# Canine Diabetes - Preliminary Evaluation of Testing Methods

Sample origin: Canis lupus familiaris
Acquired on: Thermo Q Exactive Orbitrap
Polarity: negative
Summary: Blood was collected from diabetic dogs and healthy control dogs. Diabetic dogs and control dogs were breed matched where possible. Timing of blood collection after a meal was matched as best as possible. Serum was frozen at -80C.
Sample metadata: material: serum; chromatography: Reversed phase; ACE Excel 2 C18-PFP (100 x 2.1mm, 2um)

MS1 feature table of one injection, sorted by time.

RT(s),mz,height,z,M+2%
973,162.9310,1.3e5,-,-
973,347.2202,1.0e5,-,-
973,325.2379,6.1e4,-,-
973,113.9265,5.5e4,-,-
973,119.9330,5.1e4,-,-
973,499.0939,4.4e4,1,-
973,495.1516,3.7e4,-,-
973,408.1610,3.6e4,-,-
974,533.1814,6.2e4,-,-
974,119.9241,3.7e4,-,-
975,108.0202,8.0e4,-,-
975,191.0573,4.5e4,-,-
975,135.0311,3.5e4,-,-
975,155.0363,3.5e4,-,-
976,116.9637,1.1e5,-,-
976,185.9159,8.3e4,-,-
977,445.3323,7.0e4,-,-
978,605.4053,1.2e5,1,-
978,383.1896,8.6e4,1,-
978,252.9032,7.0e4,-,-
978,283.2641,4.2e4,-,-
979,90.0093,9.9e4,-,-
979,104.0252,6.6e4,-,-
979,80.0248,3.1e4,-,-
979,82.0294,3.1e4,-,-
980,431.1943,7.2e4,1,40
980,922.4906,4.4e4,1,-
982,850.5606,4.1e5,-,-
982,776.6026,5.8e4,-,-
983,299.2592,3.1e4,-,-
985,145.0518,3.2e5,-,-
985,157.0518,1.5e5,-,-
985,118.0409,1.3e5,-,-
985,107.0250,8.8e4,-,-
985,159.0675,8.4e4,-,-
985,147.0674,7.9e4,-,-
985,186.0785,7.9e4,-,-
985,198.0784,5.5e4,-,-
985,138.0671,5.4e4,-,-
985,134.0724,5.2e4,-,-
985,155.0363,4.9e4,-,-
985,184.0628,4.8e4,-,-
985,173.0826,4.4e4,-,-
985,144.0566,3.7e4,-,-
985,162.0672,3.7e4,-,-
985,189.0779,3.7e4,-,-
985,216.0891,3.6e4,-,-
985,225.0890,3.4e4,-,-
985,141.0207,3.4e4,-,-
985,202.0733,3.4e4,-,-
985,173.0465,3.3e4,-,-
985,146.0724,3.2e4,-,-
985,146.0361,3.2e4,-,-
985,161.0831,3.1e4,-,-
988,851.5638,2.1e5,-,-
988,876.5773,6.4e4,1,-
988,329.2486,5.9e4,-,-
988,223.7982,4.0e4,-,-
988,95.0249,3.0e4,-,-
989,194.9736,6.9e4,-,-
989,210.0783,3.3e4,-,-
989,878.5909,7.7e4,1,-
991,123.9019,1.6e5,-,-
991,125.8999,1.0e5,-,-
991,90.0093,6.5e4,-,-
993,116.7952,5.7e4,-,-
994,788.5436,5.7e4,-,-
994,104.0252,5.5e4,-,-
994,82.0406,3.2e4,-,-
994,207.9346,3.1e4,-,-
994,203.9393,1.7e5,-,-
994,205.9371,1.3e5,-,-
994,150.0671,4.8e4,-,-
994,774.5316,3.7e4,-,-
994,305.2483,3.4e4,-,-
994,121.0405,3.0e4,-,-
997,722.5136,4.7e4,1,-
997,766.5389,4.0e4,-,-
998,775.5974,1.2e5,-,-
999,117.0604,8.0e4,-,-
1000,841.5815,4.9e4,-,-
1000,116.7989,3.6e4,-,-
1001,655.1586,1.2e5,1,46
1001,91.0216,4.2e4,-,-
1001,846.5638,3.5e4,-,-
1001,223.0280,3.1e4,-,-
1002,240.0600,4.4e4,-,-
1002,186.0785,3.4e4,-,-
1002,286.8409,6.8e4,1,44
1004,90.0092,4.9e4,-,-
1005,844.5605,6.5e4,-,-
1006,99.9254,2.6e5,-,-
1006,814.5616,3.5e4,-,-
1007,116.8942,1.4e5,1,-
1008,138.8601,8.3e4,-,-
1008,901.5090,4.5e4,-,-
1008,137.9669,3.8e4,-,-
1008,882.6195,3.8e4,1,-
1008,128.9285,3.4e4,-,-
1008,138.9706,3.2e4,-,-
1008,201.9061,3.1e4,-,-
1009,99.9253,2.6e5,-,-
1009,840.5792,9.3e4,-,-
1009,748.5249,7.0e4,1,-
1009,876.4993,6.1e4,1,-
1009,137.9864,5.2e4,-,-
1009,195.8109,4.3e4,-,-
1009,820.5570,3.6e4,-,-
1009,83.9300,3.5e4,-,-
1010,141.9237,2.3e5,-,-
1010,117.0600,8.9e4,-,-
1010,116.7950,6.5e4,-,-
1010,197.8078,5.7e4,-,-
1010,896.5631,4.7e4,-,-
1010,140.8872,3.8e4,-,-
1011,98.9389,1.7e5,-,-
1011,148.9387,8.4e4,-,-
1011,871.5505,6.1e4,-,-
1011,262.9112,5.8e4,-,-
1011,150.9163,5.3e4,-,-
1011,264.8589,3.7e4,-,-
1011,155.8741,3.5e4,-,-
1011,180.9730,1.6e5,-,-
1011,792.5309,1.0e5,-,-
1011,248.9603,8.7e4,-,-
1011,328.9036,5.9e4,-,-
1011,881.6110,5.5e4,-,-
1011,794.5341,5.0e4,-,-
1011,171.8313,4.5e4,-,-
1011,331.2640,3.9e4,-,-
1011,210.8209,3.8e4,-,-
1012,162.9824,1.5e5,-,-
1012,593.4784,1.2e5,1,7
1012,196.0250,8.1e4,-,-
1012,146.9658,4.3e4,-,-
1012,845.5652,3.8e4,-,-
1012,101.0241,3.1e4,-,-
1013,176.8841,7.4e4,-,-
1013,872.5609,3.1e4,1,-
1014,99.9254,2.8e5,-,-
1014,118.9922,5.3e4,-,-
1014,793.5351,5.0e4,-,-
1015,149.9944,4.5e5,-,-
1015,167.8367,6.8e4,-,-
1015,182.9212,5.6e4,-,-
1015,168.9893,5.6e4,-,-
1015,129.9758,1.6e5,-,-
1015,194.9057,1.6e5,-,-
1015,208.8247,5.8e4,-,-
1015,92.9282,4.6e4,-,-
1015,164.8390,3.3e4,-,-
1015,172.8707,3.2e4,-,-
1016,880.6070,8.9e4,-,-
1016,182.9000,8.2e4,-,-
1016,178.8152,3.8e4,-,-
1016,819.5492,3.2e4,-,-
1017,805.5773,1.5e5,-,-
1017,169.8341,8.2e4,-,-
1018,194.9241,3.2e5,-,-
1018,102.9566,3.0e5,-,-
1018,174.8870,1.9e5,-,-
1018,875.4936,1.1e5,-,-
1018,104.9536,1.1e5,-,-
1018,121.9997,1.1e5,-,-
1018,178.8423,8.1e4,-,-
1018,127.0148,6.3e4,-,-
1018,141.0670,3.6e4,-,-
1018,100.0037,3.4e4,-,-
1019,99.9254,2.6e5,-,-
1019,176.8431,8.4e4,-,-
1019,812.5811,4.9e4,-,-
1019,818.5422,3.7e4,-,-
1019,839.6013,3.7e4,-,-
1019,130.8779,3.1e4,-,-
1019,98.9389,1.9e5,-,-
1019,138.8905,1.1e5,-,-
1019,212.9791,5.5e4,-,-
1019,184.8968,5.5e4,-,-
1019,144.9916,3.8e4,-,-
1019,150.9977,3.7e4,-,-
1019,340.8591,3.4e4,-,-
1019,293.1764,3.3e4,-,-
1022,168.0316,4.2e5,-,-
1022,146.0360,3.9e5,-,-
1022,144.0204,3.7e5,-,-
1022,154.0286,3.6e5,-,-
1022,173.0468,3.4e5,-,-
1022,167.0362,3.0e5,-,-
1022,185.0585,2.3e5,-,-
1022,176.0579,2.2e5,-,-
1022,168.0441,2.1e5,-,-
1022,186.0421,1.9e5,-,-
1022,165.0206,1.8e5,-,-
1022,127.0180,1.6e5,-,-
1022,181.0520,1.6e5,-,-
1022,180.0316,1.6e5,-,-
1022,171.0314,1.6e5,-,-
1022,171.0433,1.6e5,-,-
1022,148.0630,1.5e5,-,-
1022,200.0579,1.5e5,-,-
1022,154.0411,1.3e5,-,-
1022,88.0057,1.3e5,-,-
1022,177.0417,1.2e5,-,-
1022,169.0277,1.1e5,-,-
1022,160.0271,1.1e5,-,-
1022,159.0431,1.1e5,-,-
1022,160.0523,1.0e5,-,-
1022,164.0467,1.0e5,-,-
1022,140.0131,1.0e5,-,-
1022,194.0472,9.7e4,-,-
1022,151.0262,9.5e4,-,-
1022,187.0739,8.8e4,-,-
1022,215.0687,8.3e4,-,-
1022,198.0422,7.8e4,-,-
1022,183.0674,7.8e4,-,-
1022,189.0421,7.8e4,-,-
1022,208.0630,7.6e4,-,-
1022,153.0208,7.6e4,-,-
1022,187.0625,7.2e4,-,-
1022,182.0350,7.1e4,-,-
1022,152.0466,7.1e4,-,-
1022,148.0153,7.1e4,-,-
1022,181.0271,7.1e4,-,-
1022,181.0397,6.8e4,-,-
1022,162.0312,6.7e4,-,-
1022,175.0263,6.5e4,-,-
1022,207.0425,6.1e4,-,-
1022,153.0332,6.1e4,-,-
1022,210.0536,6.1e4,-,-
1022,179.0365,6.0e4,-,-
1022,222.0537,5.9e4,-,-
1022,221.0580,5.7e4,-,-
1022,206.0472,5.5e4,-,-
1022,164.0580,5.5e4,-,-
1022,199.0376,5.4e4,-,-
1022,212.0579,5.2e4,-,-
1022,212.0690,5.0e4,-,-
1022,210.0786,5.0e4,-,-
1022,214.0737,5.0e4,-,-
1022,186.0545,4.9e4,-,-
1022,226.0849,4.4e4,-,-
1022,193.0393,4.3e4,-,-
1022,235.0737,4.1e4,-,-
1022,201.0531,4.0e4,-,-
1022,166.0408,3.8e4,-,-
1022,198.0534,3.7e4,-,-
1022,216.0527,3.6e4,-,-
1022,190.0373,3.6e4,-,-
1022,187.0379,3.5e4,-,-
1022,162.0786,3.5e4,-,-
1022,225.0534,3.3e4,-,-
1022,237.0896,3.1e4,-,-
1023,150.0308,4.5e5,1,-
1023,109.0280,4.3e5,-,-
1023,160.0629,4.2e5,-,-
1023,169.0396,4.1e5,-,-
1023,159.0556,4.1e5,-,-
1023,115.0302,3.9e5,-,-
1023,96.0326,3.6e5,-,-
1023,188.0577,3.6e5,-,-
1023,169.0519,3.6e5,-,-
1023,142.0285,3.5e5,-,-
1023,104.0127,3.5e5,-,-
1023,186.0785,3.2e5,-,-
1023,129.0208,3.1e5,-,-
1023,165.0416,3.0e5,-,-
1023,163.0626,2.9e5,-,-
1023,146.0235,2.9e5,-,-
1023,171.0560,2.9e5,-,-
1023,148.0516,2.8e5,-,-
1023,183.0426,2.8e5,-,-
1023,211.0736,2.8e5,-,-
1023,109.0042,2.7e5,-,-
1023,79.0170,2.7e5,-,-
1023,135.0438,2.6e5,-,-
1023,174.0786,2.6e5,-,-
1023,171.0674,2.5e5,-,-
1023,160.0393,2.4e5,-,-
1023,196.0628,2.4e5,-,-
1023,148.0394,2.3e5,-,-
1023,94.0043,2.2e5,-,-
1023,97.0404,2.2e5,-,-
1023,199.0738,2.2e5,-,-
1023,121.0406,2.1e5,-,-
1023,138.0309,2.1e5,-,-
1023,80.0249,2.1e5,-,-
1023,93.0328,2.0e5,-,-
1023,125.0356,2.0e5,-,-
1023,94.0407,1.9e5,-,-
1023,209.0581,1.8e5,-,-
1023,123.0439,1.7e5,-,-
1023,173.0716,1.7e5,-,-
1023,175.0624,1.7e5,-,-
1023,93.0199,1.7e5,-,-
1023,135.0677,1.7e5,-,-
1023,155.0238,1.7e5,-,-
1023,113.0146,1.7e5,-,-
1023,198.0785,1.6e5,-,-
1023,98.0357,1.6e5,-,-
1023,84.0217,1.6e5,-,-
1023,137.0469,1.5e5,-,-
1023,173.0587,1.5e5,-,-
1023,146.0599,1.5e5,-,-
1023,82.0405,1.5e5,-,-
1023,185.0716,1.5e5,-,-
1023,162.0553,1.4e5,-,-
1023,195.0425,1.3e5,-,-
1023,164.0342,1.3e5,-,-
1023,150.0550,1.2e5,-,-
1023,136.0152,1.2e5,-,-
1023,184.0513,1.2e5,-,-
1023,102.0222,1.1e5,-,-
1023,162.0427,1.1e5,-,-
1023,140.0466,1.1e5,-,-
1023,179.0574,1.1e5,-,-
1023,187.0503,1.0e5,-,-
1023,223.0739,1.0e5,-,-
1023,175.0509,9.9e4,-,-
1023,163.0262,9.2e4,-,-
1023,202.0735,9.1e4,-,-
1023,210.0660,8.9e4,-,-
1023,113.0355,8.8e4,-,-
1023,225.0892,8.8e4,-,-
1023,190.0735,8.8e4,-,-
1023,174.0544,8.7e4,-,-
1023,198.0666,8.6e4,-,-
1023,96.0088,8.3e4,-,-
1023,196.0509,8.2e4,-,-
1023,213.0895,7.7e4,-,-
1023,151.0626,7.7e4,-,-
1023,173.0350,7.6e4,-,-
1023,195.0555,7.0e4,-,-
1023,200.0818,6.8e4,-,-
1023,238.0847,6.6e4,-,-
1023,224.0692,6.0e4,-,-
1023,213.0532,5.9e4,-,-
1023,96.0200,5.9e4,-,-
1023,236.0692,5.9e4,-,-
1023,173.0831,5.8e4,-,-
1023,186.0664,5.6e4,-,-
1023,98.0245,5.5e4,-,-
1023,204.0528,5.4e4,-,-
1023,191.0576,5.3e4,-,-
1023,137.0231,4.9e4,-,-
1023,227.0688,4.8e4,-,-
1023,185.0345,4.7e4,-,-
1023,148.0757,4.3e4,-,-
1023,111.0330,4.1e4,-,-
1023,194.0350,4.0e4,-,-
1023,177.0782,4.0e4,-,-
1023,112.0277,3.8e4,-,-
1023,201.0894,3.6e4,-,-
1023,203.0577,3.1e4,-,-
1023,199.0501,3.0e4,-,-
1023,156.0445,2.5e5,-,-
1023,157.0402,2.4e5,-,-
1023,88.0063,2.4e5,-,-
1023,121.0044,2.1e5,-,-
1023,77.0139,1.1e5,-,-
1023,98.0119,1.0e5,-,-
1023,81.0453,7.4e4,-,-
1023,148.0273,7.2e4,-,-
1023,163.0389,4.9e4,-,-
1023,76.0061,4.6e4,-,-
1023,208.0505,3.6e4,-,-
1023,151.0388,3.5e4,-,-
1023,222.0652,3.1e4,-,-
1024,183.0552,2.9e5,-,-
1024,250.0848,4.1e4,-,-
1024,166.0262,3.4e4,-,-
1025,123.0201,3.0e5,-,-
1025,78.0218,2.2e5,-,-
1025,115.0177,6.5e4,-,-
1025,112.0151,4.3e4,-,-
1026,87.0195,8.7e4,-,-
1028,114.0068,7.0e4,-,-
1029,115.0513,4.2e4,-,-
1033,83.9960,8.8e4,-,-
1034,80.9744,1.6e5,-,-
1034,82.9715,7.0e4,-,-
1034,126.9051,5.9e4,-,-
1034,80.9163,4.9e4,-,-
